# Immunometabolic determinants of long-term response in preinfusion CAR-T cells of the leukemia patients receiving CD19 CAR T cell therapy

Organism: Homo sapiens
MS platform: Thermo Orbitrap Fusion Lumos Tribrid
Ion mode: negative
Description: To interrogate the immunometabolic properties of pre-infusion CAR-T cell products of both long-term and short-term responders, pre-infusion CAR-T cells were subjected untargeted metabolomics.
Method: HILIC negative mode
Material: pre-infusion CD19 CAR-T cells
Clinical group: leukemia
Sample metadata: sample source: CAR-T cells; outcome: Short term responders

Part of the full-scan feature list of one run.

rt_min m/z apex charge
2.86 158.9451 4.9e4 -
2.86 135.9506 4.8e4 -
2.86 85.0066 3.5e4 -
2.87 202.0897 2.8e5 -
2.87 123.9021 2.0e5 -
2.89 268.9631 6.0e4 -
2.93 202.0567 9.4e4 -
2.93 201.6828 6.0e4 -
2.93 202.0465 5.9e4 -
2.93 202.0377 3.7e4 -
2.94 202.1088 4.4e4 -
2.95 112.9991 2.6e5 -
2.98 112.9819 5.3e4 -
2.99 123.9020 2.0e5 -
3.01 146.9659 2.1e5 -
3.02 116.9343 2.8e5 -
3.02 123.9020 2.2e5 -
3.02 169.8495 6.2e4 -
3.02 288.0236 2.5e4 -
3.03 112.9891 1.5e5 -
3.03 158.9455 4.2e4 -
3.03 85.0064 3.4e4 -
3.04 135.9500 3.8e4 -
3.05 113.9942 9.3e4 -
3.05 202.1117 4.3e4 -
3.05 178.2923 3.4e4 -
3.06 116.9342 2.6e5 -
3.07 202.0581 1.0e5 -
3.08 202.0492 4.7e4 -
3.08 158.9456 3.9e4 -
3.10 88.0148 2.5e4 -
3.10 290.9969 4.9e4 -
3.11 208.9345 3.3e4 -
3.12 201.6856 8.9e4 -
3.12 93.0458 5.8e4 -
3.13 202.0612 2.3e5 -
3.13 89.8136 3.6e4 -
3.15 202.0450 6.5e4 -
3.15 202.1089 4.6e4 -
3.16 137.0356 2.8e5 -
3.16 112.9893 1.6e5 -
3.17 93.0094 2.8e5 -
3.17 123.9020 1.8e5 -
3.17 200.0031 2.7e4 -
3.18 263.9397 2.5e5 -
3.19 94.9806 2.0e5 -
3.20 98.0247 1.4e5 -
3.21 113.9942 8.1e4 -
3.21 202.0432 6.2e4 -
3.21 235.9536 3.6e4 -
3.25 475.9655 2.5e4 -
3.26 94.9950 2.6e4 -
3.26 287.9791 1.1e5 -
3.26 287.9755 8.7e4 -
3.26 143.0357 4.9e4 -
3.26 202.4715 4.0e4 -
3.26 195.1388 2.8e4 -
3.27 138.9408 5.3e4 -
3.27 213.1132 2.5e4 -
3.28 122.9757 2.5e5 -
3.28 131.0350 6.9e4 -
3.29 264.9400 4.9e4 -
3.29 270.2073 4.5e4 -
3.30 197.0818 2.6e4 -
3.32 112.9894 1.5e5 -
3.32 202.0448 4.0e4 -
3.32 135.9500 3.9e4 -
3.32 201.9066 2.8e4 -
3.32 158.9465 2.7e4 -
3.33 137.0275 2.8e4 -
3.35 277.1839 3.6e4 -
3.37 93.0094 2.8e5 -
3.37 85.0066 3.9e4 -
3.38 113.9942 7.4e4 -
3.38 196.0253 6.5e4 -
3.38 135.9506 3.3e4 -
3.41 201.6863 7.9e4 -
3.41 112.9928 3.0e4 -
3.41 241.0717 2.5e4 -
3.42 223.0278 2.8e4 -
3.43 202.0540 8.5e4 -
3.44 112.9991 2.8e5 -
3.44 202.1025 9.6e4 -
3.45 146.9659 2.2e5 -
3.45 336.8985 3.0e4 -
3.48 79.9573 2.8e4 -
3.50 135.9505 3.4e4 -
3.52 112.9897 1.2e5 -
3.52 178.2924 4.6e4 -
3.54 276.9315 3.6e4 -
3.54 201.9067 2.6e4 -
3.55 202.0610 2.0e5 -
3.56 191.1077 5.6e4 -
3.56 251.1482 3.4e4 -
3.56 222.0766 2.5e4 -
3.57 112.9900 1.1e5 -
3.57 300.9679 2.9e4 -
3.57 150.0018 2.6e4 -
3.58 113.9943 5.7e4 -
3.58 161.9357 2.6e4 -
3.59 87.0087 2.8e5 -
3.60 258.9207 2.9e4 -
3.61 94.9806 2.5e5 -
3.61 117.9286 2.0e5 -
3.61 257.1393 3.0e4 -
3.62 125.8999 3.3e4 -
3.62 165.0556 2.7e4 -
3.63 202.0612 2.2e5 -
3.63 92.0586 2.1e5 1
3.63 163.0400 3.9e4 -
3.64 352.2129 2.9e4 -
3.66 88.0150 4.0e4 -
3.67 243.1599 4.4e4 -
3.67 164.0354 2.6e4 -
3.67 333.0027 5.5e4 -
3.68 198.9547 6.9e4 -
3.68 339.9273 3.4e4 -
3.68 249.0209 3.0e4 -
3.68 241.9960 3.0e4 -
3.69 93.0094 2.7e5 -
3.69 295.0851 3.2e4 -
3.70 163.0594 4.0e4 -
3.70 229.9693 3.9e4 -
3.70 246.0462 3.5e4 -
3.71 241.1080 5.3e4 -
3.71 215.0512 4.4e4 -
3.71 351.1115 3.1e4 -
3.72 85.0064 3.9e4 -
3.73 165.0467 1.1e5 -
3.74 133.0506 5.4e4 -
3.74 215.1289 2.9e4 -
3.74 180.0299 2.6e4 -
3.75 171.0775 5.0e4 -
3.75 178.2919 3.9e4 -
3.75 213.0768 3.8e4 -
3.75 186.0773 3.5e4 -
3.76 242.1761 2.7e5 -
3.77 310.1407 3.3e4 -
3.77 285.2070 2.7e4 -
3.79 138.9875 9.5e4 -
3.79 157.0506 9.4e4 -
3.79 202.0544 8.0e4 -
3.79 202.4731 6.5e4 -
3.79 202.1056 6.0e4 -
3.79 118.9182 3.8e4 -
3.79 259.1186 3.4e4 -
3.79 137.9912 2.7e4 -
3.79 291.1996 2.7e4 -
3.80 88.0149 5.1e4 -
3.80 241.1805 2.7e4 -
3.82 121.0298 2.7e5 -
3.82 217.0117 5.0e4 -
3.82 224.0928 3.5e4 -
3.83 93.0094 2.7e5 -
3.83 268.1302 3.2e4 -
3.84 88.0150 3.9e4 -
3.86 97.0658 5.5e4 -
3.86 199.1710 3.1e4 -
3.87 175.9810 3.5e4 -
3.88 202.4756 6.9e4 -
3.88 199.0982 5.7e4 -
3.88 202.1122 2.8e4 -
3.89 94.9806 2.7e5 -
3.89 215.0145 1.2e5 -
3.89 202.4736 7.3e4 -
3.89 195.1389 2.7e4 -
3.89 305.9867 2.6e4 -
3.90 228.1603 1.3e5 -
3.90 242.1033 6.3e4 -
3.90 226.9780 2.7e4 -
3.90 163.0251 2.5e4 -
3.91 250.1447 2.1e5 -
3.91 229.1442 4.0e4 -
3.91 89.8136 2.7e4 -
3.91 125.0607 2.6e4 -
3.92 112.9991 2.6e5 -
3.92 172.0616 3.4e4 -
3.92 243.1235 3.1e4 -
3.92 267.0904 1.2e5 -
3.92 299.1497 2.6e4 -
3.93 265.0747 1.4e5 -
3.94 85.0063 3.2e4 -
3.95 185.0457 3.9e4 -
3.96 195.1031 2.5e4 -
3.98 206.1547 2.7e4 -
4.02 112.9991 2.8e5 -
4.02 82.0298 6.1e4 -
4.02 178.2924 3.2e4 -
4.03 243.1793 4.0e4 -
4.04 202.0448 6.8e4 -
4.04 243.0062 4.1e4 -
4.04 115.0400 2.8e5 -
4.05 87.0087 2.8e5 -
4.05 117.0557 8.1e4 -
4.05 202.0360 3.1e4 -
4.07 115.0400 2.8e5 -
4.08 95.0251 1.2e5 -
4.08 88.0148 3.1e4 -
4.08 317.1604 3.0e4 -
4.10 201.3519 5.1e4 -
